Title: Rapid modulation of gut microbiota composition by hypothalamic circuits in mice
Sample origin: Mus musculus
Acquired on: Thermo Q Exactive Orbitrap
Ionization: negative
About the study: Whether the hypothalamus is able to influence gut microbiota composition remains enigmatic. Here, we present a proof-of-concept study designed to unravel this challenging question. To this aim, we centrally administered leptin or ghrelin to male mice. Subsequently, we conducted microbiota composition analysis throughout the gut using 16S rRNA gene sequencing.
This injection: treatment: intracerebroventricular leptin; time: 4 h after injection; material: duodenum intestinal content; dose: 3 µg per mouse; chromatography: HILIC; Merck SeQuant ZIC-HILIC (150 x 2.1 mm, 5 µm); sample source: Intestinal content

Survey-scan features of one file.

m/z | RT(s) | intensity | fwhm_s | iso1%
345.142 | 733 | 4.6e4 | 26 | -
401.292 | 733 | 3.4e4 | 16 | -
146.083 | 733 | 3.0e4 | 39 | -
216.099 | 736 | 6.7e5 | 10 | -
290.136 | 736 | 2.3e5 | 13 | -
214.049 | 736 | 1.3e5 | 16 | -
374.168 | 736 | 1.1e5 | 13 | -
142.983 | 736 | 8.0e4 | 42 | -
229.012 | 736 | 7.8e4 | 19 | -
418.195 | 736 | 7.8e4 | 29 | -
324.120 | 736 | 7.2e4 | 19 | -
174.003 | 736 | 6.6e4 | 19 | -
475.162 | 736 | 5.3e4 | 16 | -
197.964 | 736 | 3.0e4 | 29 | -
202.084 | 739 | 8.8e5 | 13 | -
247.094 | 739 | 5.7e5 | 13 | -
229.006 | 739 | 7.7e4 | 42 | -
379.130 | 739 | 7.4e4 | 13 | -
187.099 | 739 | 5.5e4 | 80 | -
318.131 | 739 | 5.2e4 | 13 | -
73.030 | 739 | 5.1e4 | 55 | -
84.010 | 739 | 4.3e4 | 64 | -
162.984 | 739 | 3.5e4 | 51 | -
317.147 | 742 | 8.3e5 | 13 | 11
435.119 | 742 | 3.0e5 | 16 | -
380.143 | 742 | 1.9e5 | 13 | -
273.120 | 742 | 6.1e4 | 23 | -
347.040 | 742 | 6.1e4 | 13 | -
141.032 | 742 | 4.5e4 | 196 | -
283.264 | 742 | 2.8e4 | 42 | -
230.034 | 746 | 2.1e5 | 13 | -
188.983 | 746 | 1.6e5 | 19 | -
436.150 | 746 | 1.3e5 | 13 | -
358.173 | 746 | 1.0e5 | 13 | -
185.058 | 746 | 5.8e4 | 45 | -
430.194 | 746 | 4.7e4 | 26 | -
174.957 | 746 | 3.1e4 | 26 | -
258.916 | 746 | 3.0e4 | 23 | -
238.068 | 749 | 4.6e5 | 13 | -
320.147 | 749 | 1.8e5 | 13 | -
243.060 | 749 | 1.5e5 | 10 | -
160.045 | 749 | 1.4e5 | 13 | -
66.010 | 749 | 1.1e5 | 61 | -
235.954 | 749 | 8.7e4 | 39 | -
82.955 | 749 | 8.2e4 | 80 | -
90.991 | 749 | 8.2e4 | 58 | -
125.001 | 749 | 4.7e4 | 42 | -
130.959 | 749 | 3.8e4 | 29 | -
300.049 | 752 | 4.4e5 | 16 | 8
91.027 | 752 | 3.4e5 | 26 | -
331.126 | 752 | 2.0e5 | 13 | -
404.179 | 752 | 1.5e5 | 19 | -
561.254 | 752 | 1.4e5 | 13 | -
228.099 | 752 | 1.3e5 | 13 | -
152.003 | 752 | 1.2e5 | 13 | -
453.305 | 752 | 6.1e4 | 112 | -
217.992 | 752 | 5.8e4 | 39 | -
377.168 | 752 | 5.6e4 | 13 | -
255.233 | 752 | 3.8e4 | 42 | -
178.978 | 752 | 3.2e4 | 22 | -
242.076 | 755 | 5.2e5 | 13 | -
233.078 | 755 | 2.5e5 | 22 | -
399.275 | 755 | 2.2e5 | 90 | 31
304.115 | 755 | 2.0e5 | 19 | -
133.010 | 755 | 7.6e4 | 74 | -
401.179 | 755 | 7.2e4 | 13 | -
144.047 | 755 | 5.0e4 | 132 | -
226.997 | 755 | 4.5e4 | 67 | -
182.998 | 759 | 1.2e5 | 58 | -
215.141 | 759 | 5.7e4 | 61 | -
160.063 | 759 | 5.7e4 | 135 | -
264.066 | 759 | 5.0e4 | 13 | -
236.005 | 759 | 3.9e4 | 48 | -
84.944 | 759 | 3.8e4 | 39 | -
203.068 | 762 | 2.9e5 | 32 | -
124.009 | 762 | 2.1e5 | 16 | -
303.131 | 762 | 1.5e5 | 16 | -
235.926 | 762 | 1.1e5 | 32 | -
349.119 | 762 | 7.9e4 | 13 | -
78.958 | 762 | 6.4e4 | 13 | -
91.098 | 762 | 4.8e4 | 22 | -
165.057 | 762 | 4.2e4 | 22 | -
243.171 | 762 | 4.1e4 | 90 | -
124.956 | 762 | 3.9e4 | 83 | -
202.129 | 762 | 3.4e4 | 26 | -
390.871 | 762 | 3.0e4 | 22 | -
164.048 | 762 | 2.5e4 | 26 | -
246.110 | 765 | 6.9e5 | 13 | 10
282.036 | 765 | 6.3e5 | 13 | -
301.017 | 765 | 6.2e5 | 13 | -
487.216 | 765 | 4.4e5 | 13 | 21
451.268 | 765 | 2.6e5 | 13 | 26
160.045 | 765 | 1.6e5 | 77 | -
490.215 | 765 | 1.5e5 | 13 | -
135.972 | 765 | 8.1e4 | 93 | -
496.325 | 765 | 5.5e4 | 16 | -
144.925 | 765 | 4.1e4 | 26 | -
153.032 | 765 | 4.0e4 | 45 | -
118.905 | 765 | 3.4e4 | 58 | -
274.104 | 768 | 5.7e5 | 10 | -
90.981 | 768 | 3.5e5 | 13 | -
232.932 | 768 | 1.8e5 | 61 | -
505.226 | 768 | 1.8e5 | 10 | -
88.041 | 768 | 1.0e5 | 70 | -
186.935 | 768 | 4.1e4 | 45 | -
296.982 | 768 | 3.9e4 | 19 | -
174.014 | 768 | 3.7e4 | 48 | -
194.947 | 775 | 8.0e5 | 16 | -
164.958 | 775 | 5.3e5 | 32 | -
91.028 | 775 | 4.1e5 | 45 | -
159.966 | 775 | 3.2e5 | 19 | -
216.929 | 775 | 2.9e5 | 19 | -
132.869 | 775 | 2.7e5 | 38 | -
174.948 | 775 | 1.7e5 | 26 | -
314.905 | 775 | 1.4e5 | 10 | -
176.937 | 775 | 1.4e5 | 13 | -
134.866 | 775 | 1.3e5 | 38 | -
78.959 | 775 | 1.3e5 | 13 | -
133.020 | 775 | 9.6e4 | 32 | -
136.864 | 775 | 8.5e4 | 32 | -
207.015 | 775 | 7.6e4 | 16 | -
233.930 | 775 | 5.5e4 | 64 | -
132.948 | 775 | 5.3e4 | 19 | -
112.042 | 775 | 4.9e4 | 189 | -
173.083 | 775 | 2.9e4 | 38 | -
230.007 | 775 | 2.8e4 | 13 | -
175.073 | 778 | 9.1e5 | 13 | -
301.131 | 778 | 4.6e5 | 13 | -
187.943 | 778 | 2.3e5 | 51 | -
175.026 | 778 | 2.2e5 | 38 | -
260.089 | 778 | 1.4e5 | 16 | -
181.948 | 778 | 1.2e5 | 29 | -
133.010 | 778 | 1.0e5 | 64 | -
303.060 | 778 | 1.0e5 | 10 | -
254.015 | 778 | 9.2e4 | 74 | -
232.945 | 778 | 8.9e4 | 32 | -
284.916 | 778 | 7.3e4 | 13 | -
191.021 | 778 | 5.5e4 | 26 | -
249.942 | 778 | 5.1e4 | 64 | -
233.936 | 778 | 5.0e4 | 64 | -
130.959 | 778 | 4.5e4 | 32 | -
304.236 | 778 | 4.4e4 | 119 | -
273.070 | 778 | 4.0e4 | 16 | -
164.030 | 778 | 3.2e4 | 45 | -
162.024 | 778 | 2.8e4 | 29 | -
371.267 | 781 | 2.0e5 | 29 | -
229.938 | 781 | 1.0e5 | 48 | -
189.052 | 781 | 1.0e5 | 10 | -
255.029 | 781 | 5.0e4 | 29 | -
146.925 | 781 | 3.9e4 | 54 | -
396.138 | 781 | 3.8e4 | 32 | -
255.233 | 781 | 2.6e4 | 51 | -
131.047 | 784 | 9.5e5 | 16 | -
233.078 | 784 | 5.2e5 | 16 | -
276.120 | 784 | 4.2e5 | 16 | 16
68.996 | 784 | 3.6e5 | 42 | -
90.981 | 784 | 3.2e5 | 29 | -
339.116 | 784 | 2.0e5 | 13 | -
333.142 | 784 | 2.0e5 | 22 | -
321.088 | 784 | 1.9e5 | 35 | -
437.252 | 784 | 1.1e5 | 22 | -
154.929 | 784 | 6.5e4 | 29 | -
139.005 | 784 | 4.2e4 | 67 | -
107.995 | 784 | 3.4e4 | 38 | -
73.971 | 784 | 2.7e4 | 35 | -
413.179 | 787 | 1.8e5 | 29 | -
363.152 | 787 | 8.8e4 | 16 | -
228.983 | 787 | 7.0e4 | 51 | -
116.930 | 787 | 6.1e4 | 61 | -
158.058 | 791 | 4.2e5 | 266 | -
91.028 | 791 | 3.8e5 | 22 | -
268.078 | 791 | 2.7e5 | 19 | -
169.052 | 791 | 1.2e5 | 90 | -
384.083 | 791 | 7.8e4 | 13 | -
157.977 | 791 | 5.3e4 | 77 | -
190.019 | 791 | 5.3e4 | 32 | -
294.077 | 791 | 5.2e4 | 13 | -
180.932 | 791 | 5.0e4 | 29 | -
401.292 | 791 | 4.5e4 | 170 | -
125.001 | 791 | 4.1e4 | 13 | -
154.016 | 791 | 3.2e4 | 16 | -
362.875 | 791 | 3.0e4 | 35 | -
183.056 | 791 | 2.8e4 | 26 | -
146.967 | 794 | 5.8e5 | 26 | -
202.084 | 794 | 4.2e5 | 16 | -
309.105 | 794 | 3.6e5 | 13 | -
86.000 | 794 | 2.7e5 | 103 | -
248.922 | 794 | 1.9e5 | 38 | -
434.190 | 794 | 1.3e5 | 16 | -
260.089 | 794 | 1.2e5 | 16 | -
229.006 | 794 | 8.4e4 | 122 | -
366.215 | 794 | 5.4e4 | 13 | -
178.052 | 794 | 5.3e4 | 16 | -
267.953 | 794 | 4.3e4 | 51 | -
188.069 | 797 | 7.3e5 | 13 | -
330.142 | 797 | 6.4e5 | 13 | -
334.126 | 797 | 1.3e5 | 13 | -
192.035 | 797 | 9.6e4 | 45 | -
183.005 | 797 | 4.3e4 | 132 | -
246.988 | 797 | 3.9e4 | 26 | -
144.993 | 797 | 3.6e4 | 80 | -
159.973 | 797 | 3.5e4 | 26 | -
63.993 | 797 | 3.4e4 | 87 | -
118.006 | 797 | 3.3e4 | 35 | -
184.074 | 797 | 3.2e4 | 35 | -
220.963 | 797 | 2.5e4 | 29 | -
317.110 | 800 | 2.6e5 | 16 | -
289.115 | 800 | 2.1e5 | 13 | -
390.163 | 800 | 1.7e5 | 22 | -
133.021 | 800 | 9.3e4 | 32 | -
72.993 | 800 | 6.2e4 | 22 | -
361.137 | 800 | 5.0e4 | 32 | -
372.270 | 800 | 3.5e4 | 29 | -
311.223 | 800 | 2.6e4 | 42 | -
550.299 | 803 | 9.5e4 | 13 | -
291.943 | 803 | 7.0e4 | 22 | -
362.051 | 803 | 5.6e4 | 16 | -
173.058 | 803 | 4.5e4 | 231 | -
325.239 | 803 | 4.1e4 | 99 | -
283.264 | 803 | 3.7e4 | 26 | -
370.089 | 807 | 3.7e5 | 19 | 11
319.091 | 807 | 2.9e5 | 19 | -
354.073 | 807 | 2.0e5 | 16 | -
403.307 | 807 | 6.0e4 | 35 | -
156.005 | 807 | 3.9e4 | 74 | -
273.020 | 810 | 4.9e5 | 22 | -
90.980 | 810 | 3.0e5 | 26 | -
292.072 | 810 | 2.7e5 | 13 | -
333.060 | 810 | 1.9e5 | 22 | -
75.527 | 810 | 1.8e5 | 13 | -
255.010 | 810 | 8.8e4 | 22 | -
294.070 | 810 | 8.3e4 | 13 | -
453.247 | 810 | 7.0e4 | 13 | -
168.044 | 810 | 5.3e4 | 13 | -
346.127 | 810 | 5.1e4 | 13 | -
143.073 | 810 | 4.2e4 | 71 | -
386.063 | 810 | 4.2e4 | 13 | -
163.041 | 810 | 4.2e4 | 42 | -
159.062 | 810 | 3.1e4 | 32 | -
386.034 | 813 | 5.4e5 | 13 | -
113.056 | 813 | 1.8e5 | 224 | -
627.193 | 813 | 9.1e4 | 13 | -
295.228 | 813 | 6.0e4 | 61 | -
310.932 | 813 | 5.2e4 | 26 | -
290.099 | 816 | 2.4e5 | 22 | -
420.175 | 816 | 7.6e4 | 16 | -
288.084 | 816 | 6.9e4 | 22 | -
91.021 | 816 | 6.7e4 | 83 | -
606.075 | 819 | 5.9e5 | 13 | 23
262.104 | 819 | 3.9e5 | 16 | -
202.084 | 819 | 3.5e5 | 13 | -
418.158 | 819 | 2.4e5 | 13 | -
303.131 | 819 | 2.1e5 | 29 | -
66.010 | 819 | 1.0e5 | 26 | -
182.981 | 819 | 1.0e5 | 202 | -
385.257 | 819 | 8.5e4 | 13 | -
330.142 | 819 | 8.4e4 | 13 | -
191.020 | 819 | 3.0e4 | 19 | -
273.120 | 823 | 5.3e5 | 13 | -
267.146 | 823 | 2.3e5 | 13 | -
71.014 | 823 | 2.3e5 | 276 | -
287.001 | 823 | 1.9e5 | 10 | -
232.932 | 823 | 1.4e5 | 58 | -
319.126 | 823 | 1.3e5 | 19 | -
454.304 | 823 | 8.7e4 | 16 | -
159.966 | 823 | 6.5e4 | 36 | -
360.153 | 823 | 6.4e4 | 23 | -
233.930 | 823 | 4.9e4 | 16 | -
84.944 | 823 | 3.5e4 | 39 | -
188.934 | 823 | 3.5e4 | 19 | -
432.174 | 823 | 3.0e4 | 16 | -
259.105 | 826 | 8.9e5 | 13 | -
140.013 | 826 | 2.4e5 | 45 | -
322.101 | 826 | 2.4e5 | 10 | -
322.045 | 826 | 1.9e5 | 16 | -
611.330 | 826 | 1.1e5 | 10 | -
177.042 | 826 | 5.3e4 | 32 | -
174.948 | 826 | 3.7e4 | 23 | -
194.925 | 826 | 3.5e4 | 83 | -
435.236 | 829 | 1.3e5 | 16 | -
320.110 | 829 | 7.7e4 | 13 | -
327.094 | 829 | 5.3e4 | 35 | -
227.141 | 829 | 5.1e4 | 39 | -
226.065 | 829 | 4.8e4 | 119 | -
255.029 | 829 | 4.5e4 | 48 | -
118.905 | 829 | 3.2e4 | 29 | -
289.115 | 832 | 2.1e5 | 16 | -
164.958 | 832 | 1.5e5 | 51 | -
123.063 | 832 | 1.5e5 | 112 | -
254.015 | 832 | 1.4e5 | 39 | -
514.283 | 832 | 1.2e5 | 23 | -
229.004 | 832 | 1.0e5 | 112 | -
226.997 | 832 | 7.9e4 | 19 | -
124.009 | 832 | 7.4e4 | 19 | -
217.120 | 832 | 6.6e4 | 67 | -
119.036 | 832 | 5.2e4 | 295 | -
232.945 | 832 | 4.0e4 | 48 | -
186.935 | 832 | 4.0e4 | 23 | -
82.947 | 832 | 3.6e4 | 45 | -
157.052 | 832 | 3.1e4 | 32 | -
146.067 | 832 | 3.0e4 | 32 | -
180.017 | 832 | 3.0e4 | 29 | -
91.028 | 835 | 4.1e5 | 42 | -
116.037 | 835 | 2.9e5 | 29 | -
188.069 | 835 | 2.4e5 | 13 | -
134.051 | 835 | 3.2e4 | 39 | -
292.115 | 839 | 3.4e5 | 19 | 9
254.063 | 839 | 2.9e5 | 13 | -
295.090 | 839 | 2.7e5 | 19 | -
301.131 | 839 | 2.5e5 | 10 | -
433.169 | 839 | 1.9e5 | 13 | -
175.026 | 839 | 1.8e5 | 55 | -
417.174 | 839 | 1.4e5 | 16 | -
91.015 | 839 | 1.4e5 | 67 | -
83.026 | 839 | 1.3e5 | 61 | -
534.216 | 839 | 1.1e5 | 19 | -
124.042 | 839 | 6.9e4 | 103 | -
249.942 | 839 | 4.5e4 | 48 | -
139.005 | 839 | 4.2e4 | 39 | -
146.083 | 839 | 3.8e4 | 42 | -
185.058 | 839 | 3.6e4 | 61 | -
129.938 | 839 | 2.9e4 | 32 | -
245.089 | 842 | 3.7e5 | 10 | -
86.000 | 842 | 2.8e5 | 58 | -
423.236 | 842 | 2.0e5 | 13 | -
235.954 | 842 | 1.4e5 | 45 | -
142.983 | 842 | 8.5e4 | 42 | -
258.916 | 842 | 5.8e4 | 45 | -
477.195 | 842 | 5.1e4 | 45 | -
116.930 | 842 | 4.9e4 | 35 | -
355.111 | 842 | 4.8e4 | 23 | -
248.961 | 842 | 4.7e4 | 39 | -
73.971 | 842 | 3.8e4 | 51 | -
144.993 | 842 | 3.6e4 | 51 | -
208.000 | 842 | 3.3e4 | 23 | -
90.981 | 845 | 3.9e5 | 42 | -
68.996 | 845 | 3.7e5 | 48 | -
102.021 | 845 | 3.6e5 | 26 | -
142.052 | 845 | 3.2e5 | 26 | -
165.043 | 845 | 2.7e5 | 35 | -
144.031 | 845 | 1.9e5 | 16 | -
182.998 | 845 | 1.2e5 | 112 | -
187.099 | 845 | 8.5e4 | 29 | -
174.042 | 845 | 7.8e4 | 48 | -
140.037 | 845 | 6.3e4 | 84 | -
190.055 | 845 | 6.0e4 | 42 | -
176.040 | 845 | 5.1e4 | 67 | -
114.991 | 845 | 4.9e4 | 83 | -
114.021 | 845 | 4.8e4 | 26 | -
158.047 | 845 | 4.5e4 | 42 | -
200.094 | 845 | 3.8e4 | 26 | -
144.925 | 845 | 3.6e4 | 29 | -
207.919 | 845 | 3.4e4 | 45 | -
121.006 | 845 | 3.2e4 | 58 | -
396.189 | 845 | 2.9e4 | 22 | -
377.132 | 848 | 5.3e5 | 13 | 14
155.047 | 848 | 1.9e5 | 64 | -
182.983 | 848 | 1.7e5 | 26 | -
357.251 | 848 | 1.7e5 | 19 | -
349.137 | 848 | 1.6e5 | 16 | -
281.074 | 848 | 1.3e5 | 13 | -
169.052 | 848 | 1.2e5 | 58 | -
276.084 | 848 | 7.2e4 | 13 | -
389.223 | 848 | 5.7e4 | 29 | -
63.993 | 848 | 5.4e4 | 51 | -
153.032 | 848 | 4.7e4 | 83 | -
159.973 | 848 | 4.6e4 | 39 | -
399.046 | 848 | 4.3e4 | 13 | -
154.052 | 848 | 3.3e4 | 19 | -
182.923 | 848 | 3.2e4 | 26 | -
62.985 | 848 | 2.5e4 | 51 | -
218.079 | 852 | 8.3e5 | 16 | -
248.922 | 852 | 2.1e5 | 51 | -
180.974 | 852 | 1.2e5 | 51 | -
102.958 | 852 | 9.3e4 | 45 | -
113.026 | 852 | 4.8e4 | 125 | -
162.984 | 852 | 4.6e4 | 55 | -
174.003 | 852 | 4.3e4 | 42 | -
359.194 | 852 | 4.2e4 | 16 | -
233.936 | 852 | 3.7e4 | 45 | -
450.286 | 852 | 3.6e4 | 64 | -
188.934 | 852 | 3.4e4 | 29 | -
146.925 | 852 | 3.4e4 | 48 | -
135.052 | 852 | 2.5e4 | 35 | -
241.120 | 852 | 2.5e4 | 19 | -
129.977 | 855 | 2.5e5 | 51 | -
567.254 | 855 | 2.1e5 | 13 | -
376.148 | 855 | 1.8e5 | 19 | -
368.194 | 855 | 1.4e5 | 13 | -
162.840 | 855 | 9.9e4 | 22 | -
431.190 | 855 | 8.6e4 | 13 | -
172.959 | 855 | 7.5e4 | 51 | -
189.859 | 855 | 7.4e4 | 39 | -
217.992 | 855 | 7.2e4 | 32 | -
248.078 | 855 | 7.1e4 | 39 | -
197.964 | 855 | 4.5e4 | 39 | -
181.939 | 855 | 3.7e4 | 26 | -
164.837 | 855 | 3.3e4 | 35 | -
112.939 | 858 | 2.8e5 | 13 | -
157.013 | 858 | 1.1e5 | 32 | -
